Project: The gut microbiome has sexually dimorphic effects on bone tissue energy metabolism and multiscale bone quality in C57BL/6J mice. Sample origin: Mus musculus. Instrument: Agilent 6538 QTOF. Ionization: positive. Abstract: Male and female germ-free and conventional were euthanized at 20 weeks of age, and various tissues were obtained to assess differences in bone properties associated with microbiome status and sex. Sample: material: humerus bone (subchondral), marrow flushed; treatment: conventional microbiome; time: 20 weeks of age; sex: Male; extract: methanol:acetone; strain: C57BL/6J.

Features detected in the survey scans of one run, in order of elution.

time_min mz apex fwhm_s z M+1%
3.89 250.862 5.4e3 20 - -
3.89 681.323 4.8e3 7 - -
3.89 104.321 4.5e3 14 - -
3.91 192.116 7.5e3 11 - -
3.91 318.157 5.0e3 8 - -
3.91 104.385 3.2e3 8 - -
3.93 234.891 6.5e3 18 - -
3.93 640.354 5.0e3 10 - -
3.93 104.374 3.6e3 8 - -
3.95 176.141 5.4e3 34 - -
3.95 164.139 4.8e3 20 - -
3.98 669.302 6.5e3 5 - -
3.98 1209.716 4.6e3 8 - -
3.98 190.908 4.4e3 10 - -
4.00 244.148 6.4e3 8 - -
4.02 555.232 4.6e3 10 - -
4.09 305.957 7.3e3 10 - -
4.09 111.088 4.3e3 29 - -
4.11 148.000 7.3e3 5 - -
4.11 107.070 6.8e3 40 - -
4.11 348.923 6.7e3 5 - -
4.11 187.955 6.4e3 10 - -
4.11 669.375 5.9e3 11 - -
4.16 104.229 5.4e3 10 - -
4.20 190.908 7.0e3 5 - -
4.20 713.326 5.6e3 5 - -
4.23 394.869 5.7e3 5 - -
4.23 641.922 5.0e3 7 - -
4.23 462.855 5.0e3 7 - -
4.23 478.830 4.3e3 5 - -
4.27 141.134 6.5e3 22 - -
4.27 724.431 5.1e3 10 - -
4.34 699.369 7.3e3 10 2 77
4.36 370.175 6.1e3 7 - -
4.41 348.923 6.6e3 10 - -
4.41 480.247 6.0e3 5 - -
4.43 694.375 5.0e3 8 - -
4.45 172.130 5.8e3 22 - -
4.45 187.955 5.3e3 19 - -
4.45 463.970 4.5e3 10 - -
4.48 464.278 6.0e3 18 - -
4.48 479.942 4.7e3 8 - -
4.50 133.076 6.7e3 5 - -
4.57 118.082 6.0e3 15 - -
4.59 261.128 6.1e3 41 - -
4.59 131.046 4.5e3 5 - -
4.61 740.451 7.5e3 8 - -
4.61 768.487 5.8e3 7 - -
4.61 441.323 5.5e3 5 - -
4.61 217.097 5.0e3 19 - -
4.63 214.222 4.3e3 5 - -
4.66 212.140 6.8e3 116 - -
4.66 134.016 5.6e3 14 - -
4.68 121.086 5.3e3 48 - -
4.68 174.143 4.9e3 23 - -
4.70 317.153 3.6e3 5 - -
4.73 173.199 6.8e3 10 - -
4.73 114.891 6.8e3 37 - -
4.73 229.149 5.4e3 19 - -
4.73 123.939 4.2e3 42 - -
4.73 283.066 3.7e3 11 - -
4.75 124.202 5.9e3 16 - -
4.75 113.105 5.5e3 14 - -
4.75 162.109 3.2e3 19 - -
4.77 371.159 5.0e3 45 - -
4.77 706.395 4.7e3 7 2 92
4.77 770.503 4.4e3 7 - -
4.77 192.020 4.1e3 31 - -
4.77 123.154 3.8e3 89 - -
4.77 130.048 2.9e3 12 - -
4.79 123.135 6.9e3 178 - -
4.79 810.492 4.6e3 8 - -
4.79 836.509 4.3e3 8 - -
4.79 461.263 4.1e3 20 - -
4.79 752.547 3.2e3 11 - -
4.79 772.512 2.9e3 5 - -
4.82 453.164 3.6e3 11 - -
4.82 767.532 3.4e3 7 - -
4.84 740.517 5.0e3 10 - -
4.84 124.299 4.8e3 12 - -
4.84 762.492 3.4e3 5 - -
4.84 808.473 3.3e3 5 - -
4.86 812.513 7.1e3 14 1 49
4.86 712.388 5.3e3 7 2 80
4.86 229.976 3.6e3 22 - -
4.86 217.103 3.3e3 10 - -
4.86 702.426 3.3e3 5 - -
4.88 784.476 5.8e3 10 - -
4.91 124.373 4.2e3 14 - -
4.91 720.916 3.9e3 8 - -
4.91 188.088 3.2e3 5 - -
4.91 217.097 3.1e3 46 - -
4.91 357.209 2.8e3 8 - -
4.93 179.997 7.4e3 12 - -
4.93 102.053 5.6e3 18 - -
4.93 130.084 4.3e3 15 - -
4.93 124.353 4.2e3 20 - -
4.93 271.960 4.0e3 31 - -
4.93 124.470 2.8e3 8 - -
4.95 122.068 5.8e3 14 - -
